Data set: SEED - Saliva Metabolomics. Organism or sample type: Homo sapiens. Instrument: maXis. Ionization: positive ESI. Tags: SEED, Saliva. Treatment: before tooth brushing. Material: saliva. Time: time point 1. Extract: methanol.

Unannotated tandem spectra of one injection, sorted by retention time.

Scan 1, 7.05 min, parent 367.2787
136.9310/41, 139.0332/58, 298.3107/258, 310.3097/90, 347.3473/86,
349.2683/132, 351.2822/91, 352.3530/59, 365.3532/114, 367.2791/1000

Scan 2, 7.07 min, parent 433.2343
120.0116/71, 120.9659/146, 179.0387/141, 184.0756/65, 195.0033/322,
313.2742/701, 314.2776/142, 353.2637/144, 415.2269/95, 433.2334/1000

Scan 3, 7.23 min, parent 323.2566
186.2231/40, 321.3276/1000, 323.2521/23

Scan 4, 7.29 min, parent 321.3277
91.0541/37, 93.0698/30, 109.0758/31, 117.0720/39, 119.0862/30,
145.1006/26, 163.1126/40, 193.1611/30, 219.1747/36, 321.3275/1000

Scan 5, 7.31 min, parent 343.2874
86.0971/163, 124.9997/251, 184.0737/1000, 185.0788/59, 264.2702/684,
265.2728/152, 266.2840/255, 284.2950/60, 326.3079/87, 341.2627/94

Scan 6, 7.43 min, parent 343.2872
82.0669/44, 86.0987/92, 105.0693/28, 124.9998/210, 184.0743/1000,
185.0780/84, 228.9779/27, 264.2702/473, 265.2729/134, 341.2659/182

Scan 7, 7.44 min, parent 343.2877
77.0061/48, 86.0965/63, 93.0711/45, 125.0018/157, 184.0735/1000,
185.0768/58, 264.2696/803, 265.2712/92, 266.2803/45, 341.2670/52

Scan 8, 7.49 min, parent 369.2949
140.0406/21, 162.9474/44, 180.9572/19, 264.2680/22, 325.2711/44,
349.2673/33, 351.2845/375, 352.2871/96, 353.2818/17, 369.2950/1000

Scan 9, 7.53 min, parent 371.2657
154.9423/57, 162.9474/144, 180.9582/167, 264.2690/158, 324.3258/56,
350.2712/92, 351.2820/371, 352.2854/143, 362.2601/93, 369.2949/1000

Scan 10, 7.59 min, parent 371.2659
162.9465/273, 180.9562/327, 184.0729/141, 198.9702/341, 264.2686/395,
324.3317/165, 325.2723/124, 351.2831/244, 362.2562/147, 369.2944/1000

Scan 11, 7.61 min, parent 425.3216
142.9394/39, 325.2677/136, 326.2567/108, 363.2825/47, 367.1918/69,
389.3010/37, 407.3115/629, 408.3142/174, 409.3102/52, 425.3209/1000

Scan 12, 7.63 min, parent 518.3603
140.0689/158, 155.0090/114, 184.0740/271, 346.3481/1000, 347.3523/313,
364.3582/536, 365.3607/201, 375.2852/168, 500.3549/119, 518.3634/212

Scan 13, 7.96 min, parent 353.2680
124.9999/92, 184.0746/403, 264.2691/258, 265.2731/53, 268.3014/97,
278.2875/71, 296.2957/1000, 297.3013/101, 314.3063/53, 316.2328/59

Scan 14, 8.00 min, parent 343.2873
81.0678/62, 86.0953/63, 124.9991/153, 184.0740/1000, 264.2727/336,
265.2721/140, 266.2844/57, 340.2847/62, 341.2747/133

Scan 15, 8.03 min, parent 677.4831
184.0741/183, 264.2670/40, 311.2602/37, 312.2647/20, 364.2624/17,
380.2705/21, 394.3309/303, 395.3354/89, 537.4902/17, 677.4833/1000

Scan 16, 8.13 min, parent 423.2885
80.9737/32, 85.1018/39, 97.1018/49, 98.9851/685, 146.9847/37,
155.0119/1000, 156.0138/60, 171.1402/43, 184.0756/33, 421.2285/43

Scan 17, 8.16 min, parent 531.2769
91.0559/69, 119.0863/1000, 120.0896/206, 129.0560/48, 133.0650/196,
142.9402/120, 144.0782/45, 263.1270/107, 375.2834/64, 529.3922/50

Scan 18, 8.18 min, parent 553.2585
184.0729/205, 199.1341/114, 200.1419/47, 311.2976/135, 369.3400/55,
419.1866/119, 484.3908/56, 550.6309/450, 551.6351/100, 553.2593/1000

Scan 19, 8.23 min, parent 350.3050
86.1000/109, 96.0803/58, 125.0009/98, 166.0642/73, 184.0740/1000,
185.0772/69, 256.2623/59, 264.2697/641, 265.2709/60, 350.3049/383

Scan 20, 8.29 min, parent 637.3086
337.0262/315, 393.0887/464, 494.4576/476, 496.4749/387, 525.1804/320,
526.1922/121, 581.2434/1000, 582.2507/373, 635.4185/133, 637.3092/282

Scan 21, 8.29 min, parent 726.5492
184.0744/312, 337.2749/1000, 338.2787/249, 339.2878/239, 390.2770/236,
542.4927/546, 543.4991/212, 585.5275/491, 586.5287/225, 666.4858/490

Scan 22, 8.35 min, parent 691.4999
125.0007/21, 184.0742/537, 185.0764/32, 186.0803/15, 376.3197/46,
551.5009/41, 554.4615/109, 555.4626/14, 691.4991/1000

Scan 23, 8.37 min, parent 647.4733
250.2518/19, 264.2688/24, 278.2487/25, 301.2099/25, 349.1908/19,
371.2721/18, 465.3967/19, 508.4778/34, 644.4910/23, 647.4728/1000

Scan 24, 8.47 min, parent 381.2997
131.0001/302, 142.9995/275, 170.9976/262, 174.9903/365, 185.0101/450,
189.0068/533, 195.0683/317, 199.0269/427, 320.3339/376, 381.3003/1000

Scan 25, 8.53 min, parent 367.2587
127.0333/166, 142.0251/131, 251.0826/155, 281.2087/236, 295.2216/851,
296.2254/147, 297.2359/307, 309.2002/321, 323.2174/1000, 324.2191/247

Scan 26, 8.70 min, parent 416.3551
84.0831/42, 184.8891/47, 351.2734/34, 366.4108/44, 367.2805/53,
381.2989/38, 396.4208/115, 398.3482/63, 409.2560/49, 416.3547/1000

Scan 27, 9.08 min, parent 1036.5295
264.2694/135, 518.4944/157, 536.5048/273, 537.5059/90, 682.3754/180,
710.3724/78, 738.3687/882, 739.3694/447, 740.3707/98, 1036.5297/1000

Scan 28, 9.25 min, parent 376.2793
330.3178/44, 349.2687/1000, 350.2737/189, 351.2671/68, 376.2787/431

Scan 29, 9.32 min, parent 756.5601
184.0740/356, 185.0775/16, 575.5063/8, 756.5615/1000

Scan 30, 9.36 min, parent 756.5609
184.0739/1000, 185.0770/49, 575.5036/38, 615.5165/20, 756.5587/289
